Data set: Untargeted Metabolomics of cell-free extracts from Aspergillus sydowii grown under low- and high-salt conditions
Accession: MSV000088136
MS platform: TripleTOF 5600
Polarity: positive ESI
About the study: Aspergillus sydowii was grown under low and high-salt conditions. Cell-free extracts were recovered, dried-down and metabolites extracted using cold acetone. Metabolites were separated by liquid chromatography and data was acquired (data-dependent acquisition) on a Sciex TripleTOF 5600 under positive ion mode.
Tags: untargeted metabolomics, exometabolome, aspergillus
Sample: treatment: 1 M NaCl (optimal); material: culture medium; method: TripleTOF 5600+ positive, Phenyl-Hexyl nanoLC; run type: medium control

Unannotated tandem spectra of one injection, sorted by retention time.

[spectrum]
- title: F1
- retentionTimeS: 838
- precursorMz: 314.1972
peak|Mass|RA
1|314.197|999
2|216.125|549
3|202.107|488
4|123.117|159
5|302.209|144
6|156.067|134
7|174.075|116
8|285.179|112
9|284.186|106
10|162.057|101
11|243.152|93
12|296.151|91
13|203.111|85
14|286.126|84
15|296.107|80
16|193.142|78
17|228.122|70
18|124.046|66
19|269.100|65
20|268.113|65
21|130.066|60
22|296.181|57
23|145.044|56
24|84.082|49
25|301.054|46
26|58.065|45
27|81.071|45
28|279.103|44
29|268.049|43
30|268.169|43
31|85.069|43
32|245.150|41
33|191.109|37
34|115.042|35
35|169.113|34
36|296.058|34

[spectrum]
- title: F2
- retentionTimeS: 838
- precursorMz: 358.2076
peak|Mass|RA
1|202.107|999
2|216.126|469
3|350.711|457
4|313.202|432
5|143.095|422
6|190.126|393
7|350.214|378
8|123.120|355
9|227.172|330
10|243.148|302
11|262.171|272
12|245.151|263
13|184.131|263
14|145.049|253
15|250.150|240
16|312.866|238
17|332.876|215
18|358.212|207
19|261.831|204
20|274.834|195
21|256.154|175
22|275.198|167
23|270.137|166
24|124.125|159
25|284.187|156
26|286.171|142
27|140.142|139
28|156.099|126
29|220.147|125
30|261.166|122
31|81.072|121
32|184.140|114
33|286.838|114
34|159.061|106
35|241.828|105
36|124.110|103

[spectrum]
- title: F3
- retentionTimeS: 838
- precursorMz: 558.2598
peak|Mass|RA
1|558.263|999
2|303.209|419
3|228.172|245
4|328.204|212
5|86.099|154
6|215.118|147
7|216.097|93
8|312.128|91
9|284.128|87
10|408.184|81
11|311.174|81
12|329.173|74
13|190.117|68
14|408.143|54
15|130.061|52
16|445.205|49
17|452.220|49
18|445.156|48
19|445.227|48
20|305.122|40
21|115.085|37
22|333.122|31
23|311.144|30
24|285.216|29
25|283.115|29
26|232.123|26
27|215.136|25
28|408.156|23
29|329.198|21
30|285.186|19
31|113.070|18
32|216.112|17

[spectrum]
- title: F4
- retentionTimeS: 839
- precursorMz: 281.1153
peak|Mass|RA
1|231.115|999
2|233.120|276
3|232.116|81
4|265.014|79
5|203.114|67
6|247.156|59
7|150.030|58
8|235.012|55
9|245.151|53
10|219.145|53
11|202.112|48
12|120.081|44
13|151.024|44

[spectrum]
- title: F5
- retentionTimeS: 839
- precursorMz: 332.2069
peak|Mass|RA
1|332.209|999
2|286.160|972
3|123.117|679
4|286.094|567
5|130.066|469
6|202.104|284
7|271.215|234
8|324.228|218
9|255.165|214
10|143.093|211
11|202.114|202
12|200.168|200
13|145.050|199
14|314.247|193
15|314.176|126
16|314.160|108
17|285.089|106
18|297.163|105
19|255.153|99
20|227.136|92
21|203.118|87
22|287.146|86
23|81.069|83
24|258.166|81
25|243.137|63
26|304.210|63
27|169.086|61
28|162.075|59
29|133.051|58
30|314.275|54
31|304.118|53
32|170.056|53
33|284.206|51
34|184.132|49

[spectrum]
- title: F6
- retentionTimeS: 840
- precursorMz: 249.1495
peak|Mass|RA
1|249.149|999
2|221.156|143
3|207.084|136
4|120.084|53
5|219.153|43
6|247.144|42
7|121.083|39
8|231.136|38
9|204.144|30
10|176.137|29
11|174.127|29
12|122.089|28
13|185.130|27
14|231.117|22
15|204.128|22
16|161.095|20
17|176.124|15
18|203.150|15
19|72.082|14
20|75.028|12
21|157.101|12
22|231.201|11
23|73.084|11
24|219.145|11
25|247.157|8
26|203.130|8
27|203.084|8
28|175.126|7
29|155.080|7
30|129.004|6

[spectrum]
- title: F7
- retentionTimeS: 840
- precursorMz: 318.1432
peak|Mass|RA
1|318.146|999
2|300.134|657
3|156.091|613
4|146.058|250
5|197.094|154
6|123.117|152
7|290.139|118
8|272.149|114
9|127.087|110
10|302.204|100
11|202.102|98
12|181.106|93
13|202.120|82
14|284.138|78
15|133.052|66
16|128.050|59
17|272.162|57
18|255.120|55
19|113.030|49
20|176.093|46
21|176.106|46
22|145.055|42
23|143.099|41
24|254.129|37
25|245.121|36
26|243.155|36
27|81.074|31

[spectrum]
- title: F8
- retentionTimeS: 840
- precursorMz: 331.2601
peak|Mass|RA
1|331.260|999
2|285.094|310
3|270.209|88
4|88.077|64
5|313.240|62
6|123.118|29
7|226.181|26
8|202.109|26
9|314.239|26
10|271.193|23
11|269.003|19
12|303.113|17
13|268.990|16
14|285.177|13
15|184.138|13

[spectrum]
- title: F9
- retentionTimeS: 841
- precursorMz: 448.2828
peak|Mass|RA
1|202.143|999
2|156.142|501
3|132.102|379
4|344.020|322
5|247.148|234
6|184.132|203
7|430.278|162
8|86.097|138
9|430.238|91
10|202.107|89
11|123.121|68
12|349.072|50
13|219.158|41

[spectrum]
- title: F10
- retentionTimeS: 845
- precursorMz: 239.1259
peak|Mass|RA
1|239.128|999
2|193.046|126
3|197.079|85
4|221.154|77
5|165.016|45
6|222.181|43
7|151.034|43
8|221.082|38
9|123.004|37
10|203.146|29
11|211.144|28
12|179.068|21
13|222.152|19
14|221.119|19
15|221.045|15
16|161.134|15
17|151.075|13
18|181.129|13
19|197.136|12
20|193.086|12
21|193.159|12
22|203.176|12
23|203.112|12
24|193.116|11
25|145.107|11
26|175.146|11
27|165.090|11
28|169.045|10
29|150.999|10
30|177.124|10
31|179.106|10
32|197.939|9
33|185.902|9
34|185.133|9
35|146.129|9
36|150.134|8

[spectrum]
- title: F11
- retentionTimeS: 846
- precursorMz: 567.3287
peak|Mass|RA
1|485.288|999
2|284.187|288
3|133.084|181
4|89.060|178
5|166.160|142
6|285.184|136
7|243.125|121
8|177.114|85
9|245.152|81
10|327.223|78
11|375.200|69
12|155.073|62
13|565.534|60
14|511.306|54
15|565.492|48
16|485.336|47
17|131.072|45
18|377.185|42
19|287.151|42
20|367.258|41
21|365.150|41

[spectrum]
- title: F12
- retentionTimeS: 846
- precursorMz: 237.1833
peak|Mass|RA
1|219.146|999
2|195.099|872
3|217.138|808
4|191.056|454
5|201.166|394
6|195.084|371
7|167.062|343
8|146.058|321
9|153.051|297
10|165.900|293
11|219.100|281
12|219.178|281
13|219.078|262
14|125.057|254
15|149.050|247
16|191.067|245
17|181.124|238
18|179.070|237
19|135.042|235
20|149.072|216
21|195.924|212
22|123.003|210
23|57.073|201
24|123.116|196
25|120.042|194
26|191.104|192
27|219.114|187
28|181.099|170
29|177.132|151
30|221.079|150
31|163.040|145
32|151.036|140
33|179.034|135
34|163.090|129
35|149.038|123
36|137.130|118

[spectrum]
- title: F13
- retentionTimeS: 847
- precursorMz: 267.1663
peak|Mass|RA
1|267.168|999
2|249.138|213
3|142.123|195
4|221.159|121
5|225.104|114
6|209.116|81
7|222.180|49
8|179.065|49
9|207.099|48
10|239.179|41
11|202.117|38
12|221.074|38
13|193.088|37
14|151.038|36
15|231.130|35
16|221.095|34
17|250.972|32
18|179.034|29
19|193.074|28
20|181.067|25
21|161.062|24
22|133.107|23
23|249.098|21
24|171.116|21
25|203.146|21
26|231.117|20
27|213.132|20
28|207.142|19
29|249.185|19
30|197.060|19
31|129.068|18
32|223.114|18
33|221.045|18
34|191.109|17
35|231.145|16
36|179.105|16

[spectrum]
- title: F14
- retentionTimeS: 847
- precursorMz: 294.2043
peak|Mass|RA
1|294.205|999
2|202.110|88
3|261.105|87
4|123.118|68
5|276.208|64
6|188.017|57
7|276.151|55
8|248.100|54
9|276.168|51
10|248.127|45
11|228.124|43
12|175.980|36
13|143.094|35
14|276.127|31
15|202.087|26
16|81.070|25
17|174.151|19
18|163.086|18
19|158.971|18
20|246.168|17
21|203.111|15
22|125.129|12
23|245.152|11
24|227.152|11

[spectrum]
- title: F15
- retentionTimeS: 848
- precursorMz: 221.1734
peak|Mass|RA
1|221.176|999
2|145.122|398
3|193.158|237
4|69.071|212
5|165.091|173
6|59.053|134
7|175.152|113
8|206.164|104
9|203.109|103
10|203.131|98
11|87.079|98
12|121.067|94
13|103.076|73
14|143.108|63
15|153.092|57
16|203.187|56
17|185.097|54
18|161.097|42
19|57.075|40
20|175.138|35
21|167.088|34
22|69.080|33
23|203.155|28
24|137.097|27
25|109.101|24
26|145.099|24
27|69.976|22
28|163.118|17
29|151.075|16
30|151.106|16

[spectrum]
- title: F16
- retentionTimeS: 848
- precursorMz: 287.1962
peak|Mass|RA
1|128.108|999
2|111.117|629
3|202.105|623
4|132.102|585
5|229.081|583
6|184.168|523
7|123.116|431
8|143.096|298
9|145.048|296
10|269.086|296
11|199.169|273
12|284.183|263
13|86.101|260
14|81.071|247
15|269.053|242
16|245.158|205
17|269.209|202
18|156.101|191
19|203.106|187
20|124.120|186
21|216.125|169
22|227.136|148
23|269.130|135
24|177.094|131
25|241.098|127
26|205.159|117
27|245.136|116
28|233.126|113
29|284.688|111
30|269.150|108
31|265.167|107
32|252.170|104
33|242.113|102
34|228.126|99
35|203.117|94
36|190.129|90

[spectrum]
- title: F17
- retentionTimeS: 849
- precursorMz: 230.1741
peak|Mass|RA
1|188.985|999
2|160.952|498
3|145.001|197
4|195.109|146
5|156.110|123
6|230.176|119
7|146.975|111
8|142.939|86
9|160.967|83
10|202.069|74
11|172.114|69
12|141.956|62
13|212.090|57
14|185.106|53
15|184.109|53
16|143.000|47
17|118.944|43

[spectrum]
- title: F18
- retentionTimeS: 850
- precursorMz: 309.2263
peak|Mass|RA
1|117.092|999
2|59.052|962
3|291.202|916
4|175.135|649
5|183.117|638
6|221.157|594
7|273.184|479
8|180.076|376
9|202.103|345
10|202.109|307
11|193.134|264
12|216.136|264
13|263.195|251
14|217.170|221
15|291.160|204
16|165.090|174
17|221.074|172
18|291.177|165
19|251.166|153
20|233.182|147
21|233.171|137
22|135.088|135
23|193.154|134
24|99.082|128
25|272.883|128
26|179.045|103
27|171.132|101
28|123.115|100
29|273.112|96
30|251.192|92
31|217.150|85
32|171.113|76
33|149.131|71
34|143.095|69
35|57.036|68
36|285.191|65

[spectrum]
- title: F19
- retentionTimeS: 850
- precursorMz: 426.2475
peak|Mass|RA
1|202.106|999
2|243.150|472
3|184.131|455
4|133.087|412
5|144.078|319
6|89.059|306
7|334.026|304
8|367.265|255
9|384.720|231
10|143.092|199
11|123.118|168
12|216.120|151
13|81.069|150
14|225.105|150
15|367.246|127
16|135.106|116
17|123.081|111
18|256.150|106
19|245.157|104
20|244.128|104
21|177.104|88
22|408.273|67
23|284.202|56

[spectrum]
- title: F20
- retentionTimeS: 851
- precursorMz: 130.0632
peak|Mass|RA
1|130.066|999
2|89.061|784
3|61.031|247

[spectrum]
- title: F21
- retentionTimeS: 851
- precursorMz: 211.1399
peak|Mass|RA
1|193.125|999
2|153.059|554
3|193.142|524
4|169.058|429
5|155.097|279
6|137.964|249
7|169.105|245
8|135.047|205
9|153.126|204
10|175.113|187
11|123.118|183
12|105.032|169
13|141.034|168
14|183.145|159
15|86.097|153
16|165.126|136
17|193.202|131
18|151.110|116
19|105.072|97
20|183.161|96
21|175.141|94
22|165.044|91
23|149.061|86
24|146.970|86
25|121.098|78
26|193.176|65
27|178.996|63
28|70.067|59
29|123.049|52

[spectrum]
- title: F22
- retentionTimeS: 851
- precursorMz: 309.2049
peak|Mass|RA
1|291.198|999
2|183.113|794
3|273.185|672
4|59.052|648
5|117.092|610
6|175.135|493
7|202.106|369
8|123.121|282
9|245.179|212
10|145.050|211
11|145.107|204
12|243.142|194
13|255.178|180
14|291.099|173
15|284.204|171
16|180.078|167
17|291.163|154
18|184.135|153
19|221.168|151
20|221.096|151
21|233.180|147
22|263.083|146
23|157.105|134
24|217.161|133
25|81.071|132
26|165.085|130
27|233.156|129
28|125.092|126
29|193.153|125
30|251.184|125
31|99.081|124
32|143.094|121
33|189.162|116
34|163.083|115
35|159.116|114
36|185.132|107

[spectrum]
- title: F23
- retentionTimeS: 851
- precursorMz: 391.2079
peak|Mass|RA
1|207.099|999
2|202.105|518
3|284.155|509
4|149.022|473
5|284.171|332
6|216.123|179
7|143.100|173
8|373.197|167
9|227.144|157
10|244.132|155
11|373.236|131
12|324.214|116
13|385.247|87
14|373.069|83
15|123.116|81
16|285.186|73
17|279.179|72
18|347.194|62
19|207.035|62
20|312.716|57
21|167.031|56
22|167.092|56
23|156.107|54
24|244.114|51
25|184.138|44

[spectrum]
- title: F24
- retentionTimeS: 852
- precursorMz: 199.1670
peak|Mass|RA
1|111.116|999
2|199.168|669
3|69.071|338
4|153.054|324
5|157.971|318
6|111.045|164
7|181.124|157
8|129.027|133
9|151.033|120
10|181.082|105
11|123.078|86
12|100.997|78
13|55.059|72
14|71.053|66

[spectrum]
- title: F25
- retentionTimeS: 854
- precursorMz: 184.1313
peak|Mass|RA
1|156.141|999
2|86.097|722
3|184.130|583
4|167.188|351
5|167.178|330
6|166.129|242
7|111.119|226
8|97.105|157
9|143.004|108
10|156.085|90
11|105.040|74
12|156.048|68
13|84.962|67
14|98.980|54
15|83.085|49
16|155.053|45

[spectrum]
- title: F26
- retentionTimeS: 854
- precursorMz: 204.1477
peak|Mass|RA
1|158.973|999
2|204.148|830
3|134.108|415
4|158.003|254
5|133.102|194
6|158.148|191
7|145.963|183
8|86.097|172
9|156.137|153
10|102.949|145
11|132.105|145
12|87.100|141
13|157.964|138
14|130.981|130
15|186.132|121
16|158.138|79
17|88.107|59
18|188.999|58
19|72.937|58

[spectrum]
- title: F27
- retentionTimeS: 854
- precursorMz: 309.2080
peak|Mass|RA
1|291.198|999
2|183.111|417
3|202.103|335
4|117.092|262
5|221.152|260
6|59.051|230
7|196.102|230
8|273.177|219
9|165.094|208
10|175.136|195
11|184.136|187
12|177.087|141
13|155.097|132
14|216.124|124
15|217.153|121
16|193.155|114
17|259.168|114
18|123.116|107
19|227.187|106
20|145.050|99
21|189.120|97
22|263.214|95
23|123.081|91
24|273.193|90
25|99.080|84
26|163.110|83
27|243.148|73
28|234.175|72
29|233.153|72
30|95.085|71
31|143.088|70
32|143.100|70
33|163.083|70
34|171.097|62
35|296.326|61
36|159.116|59

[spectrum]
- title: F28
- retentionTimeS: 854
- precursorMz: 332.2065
peak|Mass|RA
1|332.211|999
2|192.087|716
3|174.077|140
4|160.060|62
5|314.176|54
6|115.040|50
7|240.088|47
8|123.116|40
9|202.109|29

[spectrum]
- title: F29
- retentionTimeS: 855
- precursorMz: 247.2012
peak|Mass|RA
1|205.066|999
2|219.152|619
3|202.143|446
4|229.092|317
5|120.077|287
6|174.125|276
7|247.201|274
8|202.119|273
9|155.084|260
10|120.088|228
11|229.200|185
12|158.974|176
13|132.097|160
14|229.130|158
15|202.160|149
16|188.010|143
17|155.076|87
18|188.986|72
19|72.084|59
20|229.113|53
21|151.114|43

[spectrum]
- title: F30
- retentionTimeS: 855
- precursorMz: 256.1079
peak|Mass|RA
1|228.132|999
2|182.054|658
3|238.098|322
4|144.087|251
5|239.082|215
6|238.154|215
7|211.078|202
8|208.151|201
9|211.088|101

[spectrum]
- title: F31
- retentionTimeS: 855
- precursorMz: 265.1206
peak|Mass|RA
1|247.127|999
2|247.097|554
3|219.149|311
4|229.123|189
5|217.140|150
6|201.129|141
7|224.119|102
8|167.105|91
9|203.143|90
10|133.066|72
11|149.021|70
12|245.167|65
13|223.080|55
14|205.067|46
15|205.079|44
16|175.114|44
17|117.081|42
18|177.129|40

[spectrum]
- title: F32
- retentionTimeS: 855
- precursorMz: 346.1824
peak|Mass|RA
1|346.187|999
2|120.057|213
3|123.119|191
4|156.139|140
5|100.073|73
6|285.194|67
7|188.164|67
8|328.099|65
9|328.175|63
10|202.097|50
11|145.054|44
12|227.138|42
13|284.174|40
14|72.082|37
15|245.181|31
16|156.104|31
17|310.178|28
18|300.072|28
19|115.036|26
20|81.075|26
21|328.202|22
22|324.230|22
23|202.111|21
24|162.074|15
25|146.075|14
26|74.064|14
27|58.071|12
28|228.129|12
29|216.132|12
30|202.125|11
31|193.127|11
32|192.105|11

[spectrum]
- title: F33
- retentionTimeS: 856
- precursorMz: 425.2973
peak|Mass|RA
1|425.303|999
2|224.126|474
3|324.220|34
4|123.118|20

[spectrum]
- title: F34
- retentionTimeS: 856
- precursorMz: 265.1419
peak|Mass|RA
1|265.141|999
2|247.135|708
3|247.101|492
4|219.146|279
5|229.120|239
6|224.126|224
7|217.140|179
8|201.123|176
9|247.116|172
10|173.095|155
11|167.103|145
12|175.119|125
13|205.065|118
14|173.008|109
15|145.067|88
16|149.056|68
17|247.181|64
18|165.093|58
19|125.106|53
20|227.185|52
21|207.089|49
22|105.037|48
23|177.134|45
24|201.091|38
25|180.091|36
26|245.173|32
27|133.068|31
28|229.083|31
29|229.105|31
30|229.147|31
31|219.084|30
32|201.140|29
33|199.182|29

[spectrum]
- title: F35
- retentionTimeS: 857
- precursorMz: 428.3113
peak|Mass|RA
1|235.108|999
2|202.144|330
3|263.105|204
4|132.102|200
5|156.139|94
6|120.081|93
7|175.088|92
8|313.160|90
9|133.086|85
10|184.132|73
11|166.086|70
12|328.699|63
13|217.096|54
14|227.179|45
15|202.106|45
16|86.097|43

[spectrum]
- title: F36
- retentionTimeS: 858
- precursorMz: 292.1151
peak|Mass|RA
1|292.117|999
2|138.093|182
3|234.017|87
4|188.988|57
5|202.119|24
6|175.977|21
7|160.994|19
8|274.199|15
9|248.143|14
10|188.017|14
11|204.016|13
12|123.117|13
13|284.182|12
14|202.105|12
15|210.121|10
16|145.966|10
17|157.997|9
18|81.073|8
19|203.100|8

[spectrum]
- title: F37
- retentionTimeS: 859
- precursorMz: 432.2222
peak|Mass|RA
1|432.225|999
2|326.131|117
3|414.177|73
4|202.111|66
5|391.722|50
6|386.157|49
7|270.030|44
8|156.137|40
9|74.061|39
10|159.064|36
11|284.181|34
12|391.735|34
13|341.117|33
14|414.204|32
15|341.204|31
16|123.117|30
17|227.170|27
18|300.235|24
19|145.050|22
20|184.962|21
21|285.195|20
22|332.713|20
23|228.184|20
24|296.072|19
25|327.101|19
26|243.145|19
27|169.092|18
28|340.144|17
29|184.132|16
30|327.123|16
31|414.247|15
32|280.081|15
33|298.185|13
34|206.087|13
35|284.052|13
36|212.961|13

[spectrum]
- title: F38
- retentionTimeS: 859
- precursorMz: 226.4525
peak|Mass|RA
1|208.123|999
2|197.126|918
3|183.119|463
4|198.172|373
5|180.133|344
6|152.104|316
7|124.119|286
8|123.004|285
9|210.036|248
10|180.119|230
11|91.054|82

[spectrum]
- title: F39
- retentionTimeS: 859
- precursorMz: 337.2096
peak|Mass|RA
1|249.161|999
2|174.151|270
3|136.078|244
4|202.105|134
5|235.157|105
6|235.143|79
7|291.162|73
8|123.116|66
9|291.145|66
10|111.039|63
11|263.149|62
12|264.114|56
13|245.147|40

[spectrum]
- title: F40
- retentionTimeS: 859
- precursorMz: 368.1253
peak|Mass|RA
1|327.101|999
2|283.115|157
3|202.110|88
4|283.097|63
5|225.209|59
6|184.135|43
7|216.125|41
8|350.194|40
